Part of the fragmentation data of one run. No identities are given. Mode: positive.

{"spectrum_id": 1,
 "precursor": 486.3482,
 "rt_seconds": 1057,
 "msms": [[486.3463, 100], [426.1592, 20], [88.1132, 16], [217.9646, 11], [426.1011, 9], [425.9671, 7], [269.1068, 7], [381.9388, 7], [426.0127, 7], [399.2550, 6], [381.9728, 6], [442.0756, 6], [401.0757, 6], [321.9331, 5], [310.0935, 5], [271.1528, 5], [89.1152, 4], [312.0414, 4], [303.9935, 4], [360.9329, 3], [354.0825, 3], [426.0376, 2], [102.1296, 2], [366.0097, 2], [181.0798, 2], [398.1006, 1], [382.0698, 1], [357.1953, 1], [357.1633, 1], [341.1661, 1], [269.1207, 1]]}

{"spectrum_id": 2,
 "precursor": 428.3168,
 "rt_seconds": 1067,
 "msms": [[271.1544, 100], [88.1130, 60], [102.1291, 49], [299.1494, 41], [184.0736, 21], [165.0919, 15], [121.0653, 9], [411.2807, 9], [263.9816, 9], [209.1167, 8], [338.8621, 7], [324.0266, 7], [73.0306, 6], [383.2739, 6], [345.9851, 5], [323.9549, 5], [367.9735, 4], [344.9819, 4], [100.1135, 4], [367.9562, 3], [367.9976, 3], [133.0831, 3], [57.0722, 3], [89.0600, 2], [147.0797, 2]]}

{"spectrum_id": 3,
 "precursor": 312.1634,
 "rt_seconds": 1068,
 "msms": [[312.1629, 100], [239.1470, 56], [183.0997, 38], [267.1403, 26], [73.0302, 20], [183.1120, 15], [133.0868, 12], [295.1913, 10], [221.1207, 6], [89.0624, 5], [169.0634, 3], [165.0881, 3], [57.0733, 3], [107.9662, 3], [211.0977, 2], [98.9843, 2], [88.1166, 2], [270.1371, 1]]}

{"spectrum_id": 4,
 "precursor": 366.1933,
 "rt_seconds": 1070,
 "msms": [[279.0932, 100], [366.1951, 42], [331.9529, 41], [88.1122, 29], [296.9294, 18], [254.8981, 16], [314.9276, 16], [296.9097, 16], [280.9184, 14], [201.0541, 6], [348.9786, 6], [305.9495, 4], [279.1173, 3], [279.1833, 3], [211.0997, 3], [201.0669, 3], [164.9204, 3]]}

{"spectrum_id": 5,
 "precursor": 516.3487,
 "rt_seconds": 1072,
 "msms": [[516.3513, 100], [359.1969, 21], [233.1917, 17], [471.3317, 14], [359.2086, 8], [165.0895, 6], [277.2188, 5], [335.8469, 4], [121.0641, 2]]}

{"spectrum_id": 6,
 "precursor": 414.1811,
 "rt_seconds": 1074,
 "msms": [[88.1130, 100], [414.1806, 16], [353.8439, 6], [397.2608, 5], [395.8527, 5], [102.1292, 4], [353.9169, 3], [328.8547, 3], [351.9084, 2], [328.9123, 2]]}

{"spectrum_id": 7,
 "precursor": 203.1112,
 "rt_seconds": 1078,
 "msms": [[143.0587, 100], [82.9995, 56], [101.0094, 23], [143.0297, 23], [128.9591, 2]]}

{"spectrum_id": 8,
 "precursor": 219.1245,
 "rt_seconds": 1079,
 "msms": [[98.9755, 100], [159.0330, 45], [158.9956, 20], [54.9875, 6], [71.9538, 3]]}

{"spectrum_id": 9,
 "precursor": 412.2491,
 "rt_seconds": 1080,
 "msms": [[412.2458, 100], [100.1133, 47], [88.1118, 10], [83.0852, 9], [333.9291, 3]]}

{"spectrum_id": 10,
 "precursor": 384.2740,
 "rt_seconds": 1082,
 "msms": [[384.2791, 100], [255.1225, 19], [323.9973, 16], [175.9193, 12], [130.9331, 11], [227.1289, 11], [263.9066, 7], [256.9688, 7], [121.0685, 5], [202.9677, 5], [73.0323, 4], [157.9051, 4], [340.0008, 4], [172.9811, 3]]}

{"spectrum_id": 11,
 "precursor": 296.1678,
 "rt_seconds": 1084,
 "msms": [[279.1481, 100], [279.1802, 100], [296.1699, 69], [149.0220, 29], [279.1316, 26], [213.0875, 23], [191.0919, 11]]}

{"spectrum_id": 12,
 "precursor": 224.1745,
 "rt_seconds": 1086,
 "msms": [[182.1303, 100], [164.1178, 50], [150.0267, 48], [182.1187, 18]]}

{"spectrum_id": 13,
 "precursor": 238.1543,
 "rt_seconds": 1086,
 "msms": [[238.1529, 100], [221.1073, 24], [136.9286, 20], [175.0964, 17], [88.1150, 15], [196.1427, 14], [87.0472, 12], [136.9146, 11], [98.9824, 10], [84.0800, 9], [73.0306, 6]]}

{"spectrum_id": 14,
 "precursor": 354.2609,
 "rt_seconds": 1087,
 "msms": [[354.2627, 100], [276.9424, 19], [88.1157, 17], [225.1076, 13], [319.2269, 11], [117.0161, 10], [336.2428, 9], [207.1058, 9], [336.1923, 7], [252.1700, 4], [57.0761, 3], [121.0613, 3], [147.0829, 3], [103.0757, 3], [98.9775, 3]]}

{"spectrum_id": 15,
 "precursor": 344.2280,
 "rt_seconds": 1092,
 "msms": [[327.0754, 100], [327.0091, 86], [98.9853, 48], [250.9993, 35], [174.9948, 30], [344.2242, 14], [327.2005, 13], [215.0301, 9], [228.1051, 5], [251.0414, 4], [153.0652, 4], [152.0611, 4], [233.0279, 4], [138.9972, 3], [80.9736, 3], [327.1876, 2], [283.9745, 2], [284.0458, 2]]}

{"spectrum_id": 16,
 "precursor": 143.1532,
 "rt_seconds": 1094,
 "msms": [[143.1552, 100], [101.1092, 12], [59.0640, 10], [84.0831, 6], [82.9984, 2], [83.0503, 1], [102.0893, 1], [125.1058, 1]]}

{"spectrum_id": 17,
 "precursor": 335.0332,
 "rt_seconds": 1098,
 "msms": [[256.9684, 100], [98.9807, 16]]}

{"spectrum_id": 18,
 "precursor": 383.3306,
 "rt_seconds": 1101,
 "msms": [[322.9879, 100], [383.3315, 77], [130.9317, 25], [172.9792, 23], [218.9434, 17], [339.0003, 16], [174.9209, 11], [112.9240, 11], [278.9709, 9], [256.9626, 9], [216.9655, 7], [190.9929, 6], [202.9684, 6], [240.9859, 6], [218.9109, 6], [234.9757, 5], [260.9964, 5], [339.0478, 4], [219.0164, 4], [158.9621, 4], [180.9769, 4], [201.0047, 4], [198.9601, 4], [279.0074, 4], [271.1475, 3], [200.9705, 3], [218.9656, 3], [256.9968, 3], [88.1141, 3], [341.0043, 3], [98.9771, 3], [215.0220, 3], [262.9564, 3], [323.0387, 3], [323.0666, 3], [322.9240, 3]]}

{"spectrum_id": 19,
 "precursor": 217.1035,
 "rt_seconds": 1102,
 "msms": [[217.1038, 100], [98.9778, 37], [157.0208, 19], [157.0080, 9]]}

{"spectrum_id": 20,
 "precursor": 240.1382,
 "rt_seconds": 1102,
 "msms": [[240.1391, 100], [223.1161, 89], [195.1239, 49], [180.9770, 31], [73.0297, 26], [127.0922, 26], [127.0842, 15], [85.0411, 12], [198.1587, 9], [59.0565, 6], [149.0247, 5], [112.9240, 4]]}

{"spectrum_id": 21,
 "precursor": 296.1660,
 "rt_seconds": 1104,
 "msms": [[296.1682, 100], [279.1470, 42], [149.0245, 27], [88.1143, 12], [103.0355, 6], [87.0431, 6], [236.1443, 5], [88.0779, 3]]}

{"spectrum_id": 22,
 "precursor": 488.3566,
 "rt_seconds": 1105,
 "msms": [[488.3568, 100], [471.3391, 28], [359.2102, 14], [277.2184, 4], [133.0829, 4], [415.2590, 3], [133.0984, 3], [233.1963, 3]]}

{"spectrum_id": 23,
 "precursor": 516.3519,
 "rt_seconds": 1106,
 "msms": [[516.3496, 100], [359.2090, 17], [471.3371, 12], [277.2263, 4], [263.9916, 4], [256.9632, 3], [165.0918, 3], [88.1170, 2], [352.0276, 2]]}

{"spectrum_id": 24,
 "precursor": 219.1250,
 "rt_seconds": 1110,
 "msms": [[98.9765, 100], [159.0332, 45], [158.9945, 19], [54.9887, 7], [71.9570, 4]]}

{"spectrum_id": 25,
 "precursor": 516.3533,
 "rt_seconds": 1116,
 "msms": [[516.3514, 100], [359.2079, 20], [454.0559, 5], [471.3333, 5], [133.0910, 4], [165.0881, 3], [256.9654, 3], [177.1107, 2], [233.1983, 2], [233.1843, 1]]}

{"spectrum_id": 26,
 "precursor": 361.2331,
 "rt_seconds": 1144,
 "msms": [[240.9869, 100], [361.2362, 25], [301.0414, 18], [257.0001, 11], [256.9446, 9], [98.9779, 6], [300.9885, 4], [258.9969, 3]]}

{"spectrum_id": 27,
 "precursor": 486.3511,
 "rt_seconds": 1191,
 "msms": [[486.3538, 100], [217.9588, 23], [365.9984, 15], [88.1135, 11]]}

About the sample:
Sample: run type: pooled QC; method: QTOF positive mode
Project: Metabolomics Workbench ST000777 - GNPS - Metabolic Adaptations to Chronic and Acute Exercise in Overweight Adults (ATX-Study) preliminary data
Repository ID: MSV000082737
